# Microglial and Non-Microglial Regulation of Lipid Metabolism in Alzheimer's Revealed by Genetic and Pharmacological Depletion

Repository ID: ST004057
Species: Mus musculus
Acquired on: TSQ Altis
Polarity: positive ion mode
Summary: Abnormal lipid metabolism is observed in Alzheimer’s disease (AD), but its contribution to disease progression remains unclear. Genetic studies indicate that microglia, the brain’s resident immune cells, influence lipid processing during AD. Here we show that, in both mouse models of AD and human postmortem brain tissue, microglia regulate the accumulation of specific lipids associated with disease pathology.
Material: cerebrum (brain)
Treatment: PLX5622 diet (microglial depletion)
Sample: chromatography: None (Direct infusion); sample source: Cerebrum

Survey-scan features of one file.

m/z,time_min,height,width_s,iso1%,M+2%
361.3,0.15,4.0e5,3,-,-
246.1,0.15,2.2e5,4,-,-
526.3,0.15,2.2e5,3,-,-
362.2,0.15,2.1e5,3,-,-
295.1,0.15,1.4e5,4,-,-
536.6,0.15,2.4e4,7,-,-
291.1,0.16,6.2e5,6,18,-
293.1,0.16,3.0e5,6,-,-
487.3,0.16,2.3e5,4,-,-
290.2,0.16,2.0e5,5,-,-
400.3,0.16,1.6e5,4,-,-
541.3,0.16,1.3e5,5,-,-
543.7,0.16,3.5e4,10,-,-
461.3,0.17,3.5e5,3,28,-
551.4,0.17,3.2e5,3,-,-
427.2,0.17,2.9e5,3,-,-
356.2,0.17,2.0e5,3,-,-
553.3,0.17,1.7e5,3,-,-
428.2,0.17,1.6e5,4,-,-
272.1,0.17,1.6e5,3,-,-
550.5,0.17,1.2e5,3,-,-
484.1,0.17,1.1e5,5,-,-
426.5,0.17,6.7e4,6,-,-
260.1,0.17,3.0e4,7,-,-
379.3,0.19,1.6e6,3,26,22
377.2,0.19,5.6e5,3,20,-
375.2,0.19,3.6e5,3,-,-
255.1,0.19,2.4e5,3,-,-
373.2,0.19,2.1e5,3,-,-
389.2,0.19,1.9e5,3,-,-
383.2,0.19,1.8e5,4,-,-
394.2,0.19,1.8e5,3,-,-
565.3,0.19,1.6e5,3,-,-
387.2,0.19,1.3e5,3,-,-
566.3,0.19,1.3e5,4,-,-
336.1,0.19,1.2e5,3,-,-
384.2,0.19,1.1e5,3,-,-
374.2,0.19,9.6e4,3,-,-
509.4,0.19,9.2e4,4,-,-
388.2,0.19,8.7e4,4,-,-
533.0,0.19,3.2e4,7,-,-
406.4,0.19,2.9e4,3,-,-
289.1,0.20,1.3e6,3,-,-
385.2,0.20,4.1e5,3,36,-
299.1,0.20,3.0e5,3,-,-
298.3,0.20,2.1e5,3,-,-
598.4,0.20,1.9e5,3,-,-
286.2,0.20,1.9e5,3,-,-
599.4,0.20,1.5e5,4,-,-
210.1,0.20,1.5e5,3,-,-
288.2,0.20,1.2e5,3,-,-
202.1,0.20,9.2e4,3,-,-
206.1,0.20,6.7e4,7,-,-
346.9,0.20,3.0e4,10,-,-
417.9,0.20,2.5e4,10,-,-
311.2,0.21,5.2e5,3,29,-
457.3,0.21,4.7e5,3,-,-
458.3,0.21,2.8e5,3,-,-
459.3,0.21,2.8e5,3,-,-
460.3,0.21,1.8e5,4,-,-
456.4,0.21,1.5e5,3,-,-
528.3,0.21,1.3e5,3,-,-
593.8,0.21,3.6e4,6,-,-
253.1,0.23,3.1e5,3,24,-
342.2,0.23,1.6e5,3,-,-
500.4,0.23,9.8e4,5,-,-
434.1,0.23,9.0e4,3,-,-
520.8,0.23,6.7e4,4,-,-
406.7,0.23,5.4e4,3,-,-
448.5,0.23,4.3e4,6,-,-
319.1,0.24,7.0e5,3,-,-
215.1,0.24,3.0e5,3,-,-
559.3,0.24,2.4e5,4,-,-
582.4,0.24,1.9e5,5,-,-
430.2,0.24,1.1e5,4,-,-
216.1,0.24,1.0e5,3,-,-
395.3,0.25,4.3e5,3,-,-
396.2,0.25,2.8e5,3,-,-
563.4,0.25,2.6e5,3,37,-
562.4,0.25,2.1e5,3,-,-
478.3,0.25,1.4e5,4,-,-
542.6,0.25,2.6e4,15,-,-
272.1,0.27,2.8e5,3,-,-
515.4,0.27,2.7e5,3,-,-
516.3,0.27,1.7e5,5,-,-
543.4,0.27,1.3e5,3,-,-
522.0,0.27,5.0e4,7,-,-
262.1,0.28,5.0e5,3,-,-
585.4,0.28,2.1e5,3,-,-
584.4,0.28,2.1e5,3,-,-
390.1,0.28,1.1e5,3,-,-
527.0,0.28,3.0e4,7,-,-
255.0,0.29,4.7e5,3,-,-
316.1,0.29,2.6e5,3,-,-
256.1,0.29,2.0e5,3,-,-
468.2,0.29,1.6e5,4,-,-
469.3,0.29,1.2e5,3,-,-
374.0,0.29,3.5e4,6,-,-
476.4,0.29,3.2e4,9,-,-
493.3,0.31,3.0e5,3,46,-
492.4,0.31,9.3e4,3,-,-
510.3,0.32,5.2e5,3,51,-
422.2,0.32,2.9e5,5,-,-
512.3,0.32,1.7e5,3,-,-
513.3,0.32,1.3e5,3,-,-
296.2,0.32,9.9e4,5,-,-
437.2,0.33,7.1e5,3,28,-
385.2,0.33,3.8e5,3,40,-
528.3,0.33,2.2e5,3,-,-
530.2,0.33,1.4e5,4,-,-
436.3,0.33,1.1e5,4,-,-
536.7,0.33,3.7e4,6,-,-
421.2,0.35,5.8e5,3,-,-
319.1,0.35,4.6e5,3,-,-
317.2,0.35,3.9e5,3,-,-
229.1,0.35,3.7e5,3,-,-
423.3,0.35,3.7e5,5,45,-
420.3,0.35,3.6e5,3,-,-
429.2,0.35,3.5e5,3,46,-
425.2,0.35,3.1e5,5,-,-
431.2,0.35,3.1e5,3,-,-
433.3,0.35,3.1e5,3,-,-
426.3,0.35,2.2e5,4,-,-
435.2,0.35,1.6e5,3,-,-
318.2,0.35,1.5e5,3,-,-
434.2,0.35,1.5e5,3,-,-
432.2,0.35,1.5e5,4,-,-
428.2,0.35,1.1e5,3,-,-
584.6,0.35,4.4e4,6,-,-
401.8,0.35,2.7e4,4,-,-
468.3,0.36,1.5e5,3,-,-
398.3,0.36,5.2e4,5,-,-
350.2,0.37,8.1e5,3,-,-
351.2,0.37,7.0e5,3,25,-
353.2,0.37,3.5e5,3,-,-
244.2,0.37,2.6e5,3,-,-
522.4,0.37,6.9e4,10,-,-
304.3,0.39,8.3e5,3,-,-
516.3,0.39,1.6e5,3,-,-
250.2,0.39,1.3e5,3,-,-
403.3,0.39,1.1e5,5,-,-
582.7,0.39,4.2e4,3,-,-
309.1,0.40,7.1e5,3,-,-
308.1,0.40,2.0e5,3,-,-
492.4,0.40,1.2e5,3,-,-
581.9,0.40,3.3e4,4,-,-
295.2,0.41,2.5e5,5,-,-
204.1,0.41,7.4e4,7,-,-
416.5,0.41,6.1e4,14,-,-
500.3,0.41,4.5e4,6,-,-
432.4,0.43,6.5e4,4,-,-
541.6,0.43,3.4e4,6,-,-
465.7,0.43,2.9e4,6,-,-
354.6,0.43,1.3e4,5,-,-
469.3,0.44,1.1e5,3,-,-
584.3,0.45,7.5e4,5,-,-
481.3,0.47,2.5e5,4,-,-
482.2,0.47,1.4e5,3,-,-
